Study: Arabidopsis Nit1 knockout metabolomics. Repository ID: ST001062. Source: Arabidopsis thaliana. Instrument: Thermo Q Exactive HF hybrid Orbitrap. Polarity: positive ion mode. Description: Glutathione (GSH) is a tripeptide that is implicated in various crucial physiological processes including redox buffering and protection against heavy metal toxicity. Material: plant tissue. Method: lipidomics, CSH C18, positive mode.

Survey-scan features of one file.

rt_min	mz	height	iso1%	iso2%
7.62	780.6302	1.6e6	64	-
7.62	682.6143	1.4e6	43	-
7.62	706.6341	1.0e6	-	-
7.62	1054.7933	6.4e5	-	-
7.62	696.6521	6.0e5	43	-
7.62	763.6762	4.9e5	46	-
7.62	413.2668	1.6e6	-	-
7.62	436.3425	6.1e5	29	-
7.64	847.6438	2.6e6	60	18
7.64	844.6051	6.1e5	53	22
7.65	822.6230	4.8e6	65	19
7.65	842.6881	4.8e6	57	17
7.65	854.6634	1.1e6	-	-
7.65	666.6050	1.1e6	34	-
7.65	827.6010	5.8e5	-	-
7.65	635.5764	5.3e5	-	-
7.66	413.8018	1.5e6	56	-
7.66	425.3782	9.2e5	31	-
7.66	670.6146	8.2e5	32	-
7.66	383.3677	7.9e5	39	-
7.66	872.6162	5.8e5	-	-
7.66	425.8018	5.5e5	33	-
7.67	854.6894	2.3e6	65	19
7.67	1046.7874	1.5e6	75	-
7.67	859.6433	1.3e6	53	12
7.67	826.5968	1.3e6	-	-
7.67	716.6408	7.7e5	43	-
7.67	737.6217	7.4e5	-	-
7.67	1000.7582	6.5e5	56	-
7.67	653.5876	6.0e5	-	-
7.67	899.6059	5.6e5	72	-
7.67	214.1012	1.1e6	-	-
7.69	214.1019	1.2e6	-	-
7.70	192.1631	2.1e6	17	-
7.70	766.6520	1.8e6	66	-
7.70	192.1687	1.4e6	-	-
7.70	192.4139	1.2e6	-	-
7.70	192.4195	8.2e5	-	-
7.70	772.2732	6.4e5	154	-
7.70	151.0755	4.1e6	14	-
7.70	908.7173	4.0e6	54	18
7.70	850.6311	3.8e6	60	17
7.70	886.7354	3.7e6	48	17
7.70	789.5938	2.2e6	61	26
7.70	816.7236	1.9e6	56	18
7.70	156.1133	1.3e6	-	-
7.70	769.4895	1.0e6	-	-
7.70	750.6309	1.0e6	-	-
7.70	191.1069	8.5e5	-	-
7.70	397.3835	6.5e5	-	-
7.70	550.4176	5.3e5	52	-
7.70	167.0341	5.2e5	-	-
7.70	273.2581	5.1e5	-	-
7.70	663.6071	5.0e5	-	-
7.71	231.2109	5.5e5	-	-
7.71	601.4981	5.3e5	-	-
7.71	724.6833	5.1e5	30	-
7.72	150.0269	2.8e6	-	-
7.72	546.5263	1.8e6	47	-
7.72	448.8409	1.5e6	54	-
7.72	162.1491	1.4e6	-	-
7.72	522.5614	1.1e6	51	-
7.72	894.2440	1.0e6	45	-
7.72	685.6613	9.6e5	-	-
7.72	892.2438	9.6e5	-	-
7.72	407.3677	9.4e5	35	-
7.72	162.1534	8.9e5	-	-
7.72	162.3999	7.2e5	-	-
7.72	409.3836	7.1e5	20	-
7.72	531.4931	6.5e5	40	-
7.72	529.4984	5.8e5	-	-
7.72	783.6480	5.6e5	-	-
7.72	217.1952	5.5e5	-	-
7.72	463.4304	5.4e5	45	-
7.72	765.6919	5.0e5	-	-
7.73	893.2452	1.0e6	-	-
7.73	896.6735	6.4e5	51	-
7.73	821.6791	5.7e5	55	-
7.74	653.5639	4.2e6	56	12
7.74	669.5378	8.0e5	55	-
7.75	633.5441	8.5e5	55	-
7.77	800.7291	1.7e6	61	20
7.77	646.5930	1.3e6	45	-
7.77	805.6838	1.2e6	54	19
7.77	747.6817	5.6e5	62	-
7.78	214.0742	5.0e5	-	-
7.78	214.0803	1.4e6	-	-
7.78	247.1668	5.6e5	-	-
7.78	226.9515	5.0e5	-	-
7.80	784.5498	3.6e6	44	15
7.80	395.3676	1.1e6	-	-
7.80	821.6272	6.6e5	-	-
7.80	722.6460	5.8e5	44	10
7.80	816.6725	5.5e5	53	-
7.80	436.3424	5.3e5	-	-
7.80	785.6642	5.2e5	60	14
7.80	789.6169	6.9e5	70	32
7.82	835.6434	2.4e6	55	19
7.82	324.2172	2.0e6	-	-
7.82	214.1020	1.1e6	-	-
7.82	392.7784	9.8e5	17	-
7.83	830.6883	2.4e6	56	22
7.83	775.6796	1.1e6	62	25
7.85	770.7244	7.6e5	52	15
7.85	694.6724	6.2e5	41	-
7.86	782.6458	2.0e6	58	-
7.86	787.6010	5.5e5	59	-
7.86	575.5043	5.0e5	30	-
7.86	397.3833	3.9e6	36	5
7.86	690.6384	2.6e6	48	10
7.86	854.6648	9.1e5	56	-
7.86	1002.7741	5.2e5	69	16
7.87	813.6225	2.2e6	68	23
7.87	632.5984	8.8e5	57	-
7.87	685.6655	6.4e5	57	-
7.87	765.6187	5.6e5	47	-
7.88	586.5928	1.6e6	41	-
7.89	680.6563	1.5e6	55	-
7.89	597.4885	1.2e6	41	-
7.89	214.1019	1.2e6	-	-
7.89	551.5558	8.9e5	51	10
7.89	715.6397	8.3e5	53	-
7.89	409.3833	7.5e5	44	-
7.89	1032.8414	6.4e5	86	-
7.90	595.4729	1.4e6	41	-
7.90	747.6081	1.2e6	57	-
7.90	896.6739	8.2e5	59	-
7.92	784.6610	2.4e6	55	19
7.92	710.6666	2.2e6	51	14
7.92	749.6237	1.1e6	-	-
7.92	976.3369	6.6e5	74	57
7.92	937.2702	5.0e5	-	-
7.93	732.6468	1.3e6	46	-
7.93	907.3447	1.7e6	89	-
7.93	907.3662	1.6e6	88	46
7.93	226.8182	1.3e6	46	-
7.93	227.0678	1.2e6	28	-
7.93	907.3975	5.9e5	-	-
7.94	957.2722	2.6e6	84	73
7.94	933.2724	2.5e6	71	58
7.94	226.5609	2.5e6	14	-
7.94	226.8110	2.2e6	48	-
7.94	227.0605	2.0e6	26	-
7.94	789.6170	1.7e6	54	18
7.94	226.5682	1.6e6	-	-
7.94	907.1545	1.1e6	-	-
7.94	908.1526	1.1e6	50	-
7.94	750.6262	8.4e5	-	-
7.94	891.2386	8.3e5	66	81
7.95	815.7443	7.5e5	-	-
7.96	413.2665	1.8e6	33	-
7.96	748.6843	5.9e5	-	-
7.96	747.6820	5.5e5	-	-
7.97	650.6246	7.4e5	44	-
7.97	805.6837	6.9e5	55	-
7.98	739.6010	5.9e5	41	-
7.98	1030.7930	5.8e5	68	-
7.99	302.1448	1.5e6	12	-
7.99	214.1021	1.2e6	-	-
7.99	226.9515	5.2e5	-	-
8.00	214.0993	7.6e5	-	-
8.00	842.6644	5.9e5	51	-
8.00	132.1384	5.2e5	-	-
8.00	636.5723	1.5e6	43	8
8.00	1035.7483	1.2e6	80	-
8.00	191.0706	8.3e5	-	-
8.00	878.5206	7.0e5	129	-
8.00	1061.7643	5.4e5	77	37
8.01	922.7332	2.4e6	58	15
8.01	900.7512	2.2e6	57	21
8.01	626.5518	5.0e5	53	-
8.04	862.6934	2.0e6	60	15
8.04	623.6825	6.0e5	46	11
8.04	867.6486	6.0e5	59	14
8.04	1053.7592	5.8e5	73	26
8.04	765.6915	5.5e5	54	14
8.04	784.6615	1.9e6	55	20
8.04	1027.7438	8.6e5	80	18
8.05	214.1056	6.8e5	-	-
8.06	1022.7883	2.2e6	65	30
8.07	625.5776	4.1e6	36	11
8.07	819.6270	2.9e6	62	19
8.07	663.5334	1.5e6	48	10
8.07	823.6432	1.4e6	-	-
8.07	1048.8038	1.4e6	67	24
8.07	715.5469	9.7e5	29	-
8.07	160.6479	9.0e5	-	-
8.07	702.6402	6.6e5	54	-
8.07	151.8888	5.8e5	-	-
8.07	383.3677	2.7e6	30	-
8.07	670.6362	2.1e6	49	11
8.07	669.6157	9.8e5	-	-
8.07	197.0811	7.1e5	-	-
8.07	160.6522	5.8e5	-	-
8.09	423.3992	6.4e5	-	-
8.09	830.6890	2.7e6	52	19
8.12	765.6183	1.1e6	38	12
8.12	209.0810	9.5e5	-	-
8.12	844.7041	8.5e5	65	21
8.12	395.3676	8.4e5	-	-
8.12	760.6615	7.9e5	61	-
8.12	824.6474	7.6e5	-	-
8.12	705.5184	5.1e5	-	-
8.12	835.6434	1.8e6	54	19
8.12	749.6243	1.7e6	58	14
8.12	730.6502	1.3e6	62	18
8.12	694.6357	7.2e5	31	-
8.12	849.6598	6.2e5	67	25
8.12	880.6283	5.4e5	60	-
8.12	861.6584	5.1e5	58	-
8.14	214.1018	1.7e6	-	-
8.14	214.0742	7.1e5	-	-
8.14	160.0230	6.7e5	-	-
8.14	226.9516	5.8e5	-	-
8.15	413.2667	1.8e6	28	-
8.15	708.6303	1.7e6	43	-
8.16	131.1625	2.1e6	-	-
8.19	696.6787	9.0e5	-	-
8.19	951.7270	6.2e5	67	29
8.20	214.0803	1.8e6	-	-
8.21	710.6458	1.3e6	46	-
8.22	966.2646	8.8e5	-	-
8.22	967.2647	8.6e5	82	67
8.22	677.6065	5.9e5	-	-
8.24	846.2940	1.1e6	-	-
8.24	847.2943	9.5e5	71	56
8.25	597.4887	3.4e6	45	-
8.25	646.6144	9.0e5	45	-
8.25	595.4718	8.8e5	42	-
8.25	599.5035	6.3e5	49	-
8.25	214.1020	1.3e6	-	-
8.27	694.6357	7.7e5	-	-
8.28	857.6832	3.8e6	16	-
8.28	401.2901	2.4e6	24	-
8.29	214.1017	1.2e6	-	-
8.29	216.0948	9.9e5	-	-
8.30	268.2187	1.1e6	-	-
8.30	268.7205	7.9e5	-	-
8.30	768.7239	6.9e5	67	-
8.30	413.3208	5.1e5	-	-
8.30	695.6135	4.6e6	59	16
8.30	858.7217	3.6e6	62	22
8.30	716.6135	2.8e6	-	-
8.30	425.3780	2.2e6	36	-
8.30	553.4409	2.2e6	54	-
8.30	663.6080	1.7e6	34	-
8.30	812.5809	8.9e5	59	-
8.30	134.3586	6.3e5	-	-
8.30	595.4885	5.0e5	-	-
8.31	535.4305	5.3e6	-	-
8.31	391.3362	1.4e6	-	-
8.31	882.7343	1.3e6	70	-
8.31	745.7080	9.0e5	-	-
8.31	673.5928	7.4e5	-	-
8.31	411.3626	7.3e5	-	-
8.31	392.3394	7.1e5	-	-
8.31	739.6040	6.6e5	-	-
8.31	243.2111	5.9e5	-	-
8.31	301.2894	5.6e5	-	-
8.31	445.3822	5.3e5	-	-
8.31	295.2271	5.1e5	-	-
8.32	304.2078	7.9e5	-	-
8.32	407.3676	2.3e6	37	-
8.32	749.6228	1.7e6	59	-
8.32	461.4144	1.6e6	-	-
8.32	219.2109	1.1e6	-	-
8.32	716.3364	8.9e5	-	-
8.32	457.3833	8.2e5	-	-
8.32	557.5082	7.4e5	-	-
8.32	229.1954	6.9e5	-	-
8.32	170.4097	6.9e5	-	-
8.32	145.1013	6.7e5	-	-
8.32	450.4181	6.4e5	-	-
8.32	503.4617	6.0e5	-	-
8.32	529.4768	5.8e5	-	-
8.32	170.6564	5.4e5	-	-
8.33	381.3519	4.8e6	31	-
8.33	217.1952	4.8e6	19	-
8.33	149.1327	4.7e6	8	-
8.33	327.3048	4.5e6	28	-
8.33	179.4202	4.1e6	-	-
8.33	189.1639	3.9e6	21	-
8.33	191.1795	3.3e6	23	-
8.33	259.2423	3.3e6	18	-
8.33	599.5552	3.3e6	50	-
8.33	205.1953	3.1e6	-	-
8.33	177.1639	3.1e6	9	-
8.33	273.2579	3.0e6	24	-
8.33	395.3677	2.9e6	39	-
8.33	285.2579	2.7e6	12	-
8.33	163.1482	2.5e6	-	-
8.33	231.2108	2.1e6	25	-
8.33	271.2424	2.0e6	10	-
8.33	421.3831	1.9e6	-	-
8.33	353.3206	1.8e6	18	-
8.33	475.4302	1.7e6	23	-
8.33	491.4613	1.6e6	27	-
8.33	325.2894	1.6e6	28	-
8.33	712.6408	1.5e6	57	-
8.33	489.4459	1.5e6	39	-
8.33	355.3363	1.3e6	-	-
8.33	147.1169	1.3e6	-	-
8.33	339.3050	1.3e6	-	-
8.33	393.3520	1.2e6	21	-
8.33	287.2735	1.2e6	-	-
8.33	161.1326	1.2e6	-	-
8.33	299.2737	1.1e6	-	-
8.33	187.0577	1.0e6	-	-
8.33	716.3113	9.6e5	84	-
8.33	435.3989	9.0e5	-	-
8.33	159.1169	7.3e5	-	-
8.34	409.3833	5.0e6	36	-
8.34	203.1796	3.5e6	11	-
8.34	717.6148	2.7e6	-	-
8.34	245.2266	2.6e6	11	-
8.34	463.4304	2.6e6	42	-
8.34	236.1679	2.5e6	-	-
8.34	743.6819	2.1e6	-	-
8.34	135.1169	1.9e6	-	-
8.34	257.2266	1.7e6	-	-
8.34	313.2891	1.6e6	15	-
8.34	423.3988	1.2e6	20	-
8.34	543.4932	8.3e5	-	-
8.34	261.2579	7.5e5	-	-
8.34	123.1169	7.1e5	-	-
8.34	677.6072	4.1e6	-	-
8.34	531.4930	3.2e6	49	-
8.34	545.5087	2.2e6	47	-
8.34	863.6735	1.8e6	84	-
8.34	449.4145	1.3e6	-	-
8.34	717.0218	1.3e6	-	-
8.34	721.9762	1.2e6	-	-
8.34	137.1326	1.2e6	-	-
8.34	133.1012	1.1e6	-	-
8.34	170.4053	1.1e6	-	-
8.34	175.1483	8.3e5	-	-
8.34	315.3051	7.2e5	-	-
8.34	233.2268	7.1e5	-	-
8.34	571.5234	7.1e5	-	-
8.35	367.3362	8.6e5	-	-
8.35	180.4033	7.8e5	-	-
8.36	741.7386	5.6e5	-	-
8.36	652.5672	1.3e6	-	-
8.37	737.6004	3.4e6	50	-
8.37	681.5647	1.1e6	46	-
8.37	653.5697	9.8e5	-	-
8.37	678.6106	9.7e5	-	-
8.37	779.5846	8.0e5	73	-
8.37	1038.7661	6.6e5	-	-
8.38	214.1013	1.1e6	-	-
8.38	817.6116	5.1e5	-	-
8.38	784.5493	6.2e5	-	-
8.39	698.5890	2.2e6	53	-
8.39	812.6564	1.6e6	69	-
8.39	1050.3578	1.1e6	85	75
8.39	1035.2905	9.5e5	-	-
8.39	1032.8084	8.3e5	-	-
8.39	744.7013	5.0e5	-	-
8.41	981.3267	2.6e6	82	-
8.41	1033.2909	2.6e6	46	-
8.41	245.0654	2.6e6	-	-
8.41	1007.2905	2.5e6	95	80
8.41	245.3154	2.5e6	-	-
8.41	245.5650	2.4e6	30	-
8.41	1031.2906	2.3e6	104	-
8.41	245.0735	1.6e6	-	-
8.41	981.3717	1.6e6	-	-
8.41	245.3235	1.5e6	-	-
8.41	245.5731	1.5e6	-	-
8.41	245.8148	1.4e6	19	-
8.41	965.2549	1.1e6	83	89
8.41	245.8229	8.5e5	-	-
8.41	689.5878	5.0e5	-	-
8.42	679.6181	6.4e5	64	-
8.44	1029.7597	1.0e6	69	29
8.44	1024.8038	1.6e6	66	25
8.44	719.6115	1.4e6	48	-
8.44	697.6298	1.4e6	55	-
8.44	414.2702	5.0e5	-	-
8.45	941.6530	3.4e6	71	25
8.45	864.7101	1.3e6	53	-
8.45	658.6143	1.2e6	50	-
8.45	869.6642	5.6e5	54	-
8.47	214.0804	1.6e6	-	-
8.49	696.6879	2.3e6	46	15
8.49	638.5882	1.0e6	36	-
8.49	216.1545	9.9e5	18	-
8.49	746.6825	6.5e5	59	-
8.49	902.5891	6.4e5	63	32
8.49	216.1611	6.0e5	-	-
8.49	216.4053	5.9e5	-	-
8.49	660.6302	9.9e5	46	18
8.49	951.7383	8.4e5	71	26
8.49	708.6880	7.4e5	50	-
8.51	795.6300	3.5e6	58	21
8.51	132.1384	6.0e5	-	-
8.51	840.6862	5.1e5	67	-
8.51	817.6119	3.3e6	56	17
8.52	800.7291	1.1e6	71	21
8.52	918.7553	7.0e5	41	13
